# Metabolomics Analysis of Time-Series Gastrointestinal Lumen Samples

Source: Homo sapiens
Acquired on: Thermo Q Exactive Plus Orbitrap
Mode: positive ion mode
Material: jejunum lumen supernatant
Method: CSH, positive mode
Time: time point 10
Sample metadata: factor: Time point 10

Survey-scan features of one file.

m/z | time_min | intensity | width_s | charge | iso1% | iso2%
906.264 | 8.11 | 4.8e5 | 5 | 1 | 76 | 72
196.161 | 8.11 | 1.6e5 | 21 | - | - | -
214.068 | 8.13 | 1.8e5 | 6 | - | - | -
173.079 | 8.13 | 1.8e5 | 10 | - | - | -
196.162 | 8.13 | 1.5e5 | 6 | - | - | -
139.124 | 8.14 | 6.8e5 | 5 | - | - | -
803.547 | 8.14 | 4.8e5 | 9 | 1 | 58 | 19
430.245 | 8.14 | 3.2e5 | 31 | - | - | -
258.151 | 8.14 | 1.9e5 | 25 | - | - | -
878.709 | 8.15 | 2.2e5 | 5 | - | - | -
139.124 | 8.17 | 7.6e5 | 29 | - | - | -
214.106 | 8.17 | 5.5e5 | 114 | - | - | -
196.181 | 8.17 | 1.7e5 | 10 | - | - | -
198.179 | 8.18 | 2.2e5 | 2 | - | - | -
142.004 | 8.20 | 4.1e5 | 29 | - | - | -
598.850 | 8.20 | 2.2e5 | 30 | - | - | -
211.194 | 8.21 | 2.0e5 | 19 | - | - | -
214.102 | 8.24 | 1.1e6 | 50 | - | - | -
214.144 | 8.24 | 3.3e5 | 3 | - | - | -
198.178 | 8.24 | 2.9e5 | 21 | - | - | -
196.181 | 8.24 | 1.9e5 | 10 | - | - | -
297.263 | 8.24 | 1.5e5 | 9 | - | - | -
663.535 | 8.24 | 1.0e6 | 7 | - | - | -
279.233 | 8.24 | 3.0e5 | 11 | - | - | -
665.539 | 8.24 | 1.5e5 | 6 | - | - | -
712.684 | 8.25 | 6.1e5 | 4 | 1 | 50 | 16
715.549 | 8.25 | 5.9e5 | 5 | 1 | 45 | -
1037.840 | 8.25 | 4.4e5 | 7 | 1 | 65 | -
214.110 | 8.25 | 2.7e5 | 11 | - | - | -
1275.142 | 8.25 | 2.2e5 | 4 | - | - | -
783.537 | 8.25 | 2.2e5 | 5 | - | - | -
698.668 | 8.25 | 2.0e5 | 4 | - | - | -
236.169 | 8.25 | 1.8e5 | 2 | - | - | -
350.256 | 8.25 | 1.7e5 | 9 | - | - | -
195.187 | 8.25 | 1.5e5 | 7 | - | - | -
341.307 | 8.26 | 3.4e5 | 5 | - | - | -
669.617 | 8.26 | 1.7e5 | 4 | - | - | -
397.380 | 8.26 | 1.4e5 | 6 | - | - | -
705.520 | 8.26 | 1.4e5 | 5 | - | - | -
291.244 | 8.27 | 1.4e5 | 3 | - | - | -
726.700 | 8.27 | 7.7e5 | 4 | 1 | 54 | 13
130.162 | 8.27 | 1.7e5 | 4 | - | - | -
625.579 | 8.27 | 1.7e5 | 4 | 1 | 31 | -
664.539 | 8.28 | 4.7e5 | 7 | - | - | -
650.570 | 8.28 | 1.7e5 | 5 | - | - | -
180.103 | 8.30 | 1.8e5 | 9 | - | - | -
422.328 | 8.30 | 1.7e5 | 6 | - | - | -
196.181 | 8.31 | 1.8e5 | 8 | - | - | -
215.106 | 8.31 | 1.5e5 | 5 | - | - | -
131.163 | 8.32 | 9.3e5 | 4 | - | - | -
214.031 | 8.32 | 6.3e5 | 4 | 1 | 9 | -
673.577 | 8.34 | 2.2e5 | 4 | 1 | 62 | -
214.033 | 8.37 | 7.6e5 | 9 | - | - | -
478.846 | 8.38 | 1.5e5 | 7 | - | - | -
227.207 | 8.38 | 1.4e5 | 9 | - | - | -
672.629 | 8.39 | 1.9e5 | 5 | 1 | 50 | -
237.077 | 8.40 | 1.6e5 | 11 | - | - | -
214.075 | 8.41 | 5.6e5 | 95 | - | - | -
214.113 | 8.41 | 2.0e5 | 7 | - | - | -
214.064 | 8.41 | 2.0e5 | 5 | - | - | -
125.987 | 8.43 | 1.5e5 | 2 | - | - | -
346.882 | 8.44 | 1.4e5 | 8 | - | - | -
684.616 | 8.46 | 1.7e5 | 4 | - | - | -
689.572 | 8.47 | 2.3e5 | 5 | 1 | 44 | -
837.662 | 8.48 | 3.1e5 | 3 | 1 | 60 | -
196.160 | 8.49 | 1.8e5 | 17 | - | - | -
214.146 | 8.50 | 7.1e5 | 11 | - | - | -
214.037 | 8.50 | 3.3e5 | 7 | - | - | -
214.068 | 8.52 | 1.6e5 | 6 | - | - | -
863.677 | 8.53 | 3.4e5 | 5 | - | - | -
214.064 | 8.53 | 1.5e5 | 6 | - | - | -
864.680 | 8.56 | 2.1e5 | 4 | - | - | -
131.163 | 8.56 | 8.3e5 | 3 | - | - | -
142.004 | 8.56 | 3.7e5 | 6 | - | - | -
214.032 | 8.58 | 7.5e5 | 10 | 1 | 12 | -
214.151 | 8.59 | 5.7e5 | 2 | - | - | -
534.874 | 8.59 | 2.0e5 | 29 | - | - | -
980.282 | 8.60 | 2.2e5 | 5 | - | - | -
981.283 | 8.60 | 3.0e5 | 5 | 1 | 82 | 45
196.181 | 8.62 | 1.7e5 | 12 | - | - | -
214.116 | 8.63 | 1.6e5 | 8 | - | - | -
214.148 | 8.64 | 7.4e5 | 9 | - | - | -
178.123 | 8.64 | 1.4e5 | 3 | - | - | -
196.162 | 8.66 | 1.4e5 | 17 | - | - | -
159.027 | 8.66 | 1.6e5 | 46 | - | - | -
214.110 | 8.67 | 2.6e5 | 11 | - | - | -
213.228 | 8.67 | 1.8e5 | 5 | - | - | -
214.958 | 8.67 | 1.6e5 | 6 | - | - | -
354.896 | 8.69 | 1.5e5 | 6 | - | - | -
812.659 | 8.70 | 7.7e5 | 4 | - | - | -
795.632 | 8.70 | 1.6e5 | 4 | 1 | 74 | -
882.735 | 8.70 | 1.6e5 | 4 | - | - | -
814.665 | 8.70 | 1.5e5 | 3 | - | - | -
840.691 | 8.72 | 3.2e5 | 5 | 1 | 72 | -
833.588 | 8.72 | 2.1e5 | 4 | 1 | 63 | -
291.233 | 8.72 | 1.4e5 | 4 | - | - | -
813.662 | 8.73 | 4.4e5 | 4 | - | - | -
142.004 | 8.74 | 4.4e5 | 22 | - | - | -
214.113 | 8.75 | 1.9e5 | 12 | - | - | -
214.034 | 8.78 | 6.3e5 | 3 | - | - | -
